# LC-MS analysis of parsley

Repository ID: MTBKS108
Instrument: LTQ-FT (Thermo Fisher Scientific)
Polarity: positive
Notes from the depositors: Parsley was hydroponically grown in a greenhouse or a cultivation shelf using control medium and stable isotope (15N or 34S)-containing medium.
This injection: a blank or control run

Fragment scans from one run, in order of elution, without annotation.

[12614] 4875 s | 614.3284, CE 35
539.4492;11  567.5154;13  568.5614;10  579.3246;10  581.6119;12  585.8672;10  595.3508;25  596.0752;100  597.0181;18  599.5142;10

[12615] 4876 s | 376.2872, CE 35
282.2328;32  285.7870;36  327.2871;100  334.2259;45  335.0281;40  341.2482;92  347.4203;28  356.1391;27  359.3856;60  367.1822;77

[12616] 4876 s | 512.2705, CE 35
399.4244;15  438.2340;15  465.9714;18  466.7350;23  467.5264;24  475.9787;16  489.3856;24  494.4760;100  495.3887;18  503.6744;20

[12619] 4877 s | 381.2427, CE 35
321.3885;2  363.2180;100  371.6996;5

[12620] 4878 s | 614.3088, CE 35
324.3483;11  329.2156;10  509.6566;11  520.5682;11  531.8965;10  567.6826;12  568.4243;13  595.7241;100  596.4947;49  597.2674;27

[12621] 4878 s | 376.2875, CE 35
313.3115;49  319.3967;43  327.2811;59  334.8044;23  341.3766;46  348.0653;20  353.0585;18  357.9016;100  358.9746;76  361.9105;21

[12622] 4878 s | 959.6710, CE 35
311.1419;24  693.6120;27  856.3455;33  881.0719;28  907.9756;57  913.9280;87  927.4385;27  938.0983;49  941.3718;100  942.7468;43

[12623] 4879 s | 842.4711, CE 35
577.4959;12  604.6951;21  665.7764;8  764.4160;8  778.0131;8  787.1409;7  814.2299;11  823.7732;56  824.6942;62  825.3649;100

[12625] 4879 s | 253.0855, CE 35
123.0164;8  129.1166;12  150.9882;100  161.1164;10  195.1579;8  197.0980;12  217.0303;10  225.1231;19  235.2409;46  238.1081;18

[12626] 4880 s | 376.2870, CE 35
294.3228;20  330.3785;20  331.1908;44  332.1295;34  335.0771;36  341.3085;59  347.6550;30  358.4296;100  359.2912;44  367.1651;37

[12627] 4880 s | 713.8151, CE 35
517.8337;20  581.3007;15  582.5667;27  593.7956;19  658.5881;16  667.3367;30  668.5319;26  677.2256;23  695.5526;100  696.3136;32

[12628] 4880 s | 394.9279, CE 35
296.1777;2  301.3743;3  307.1938;2  335.3734;4  337.0724;4  341.3935;2  348.2816;8  349.3846;7  352.9689;3  377.3821;100
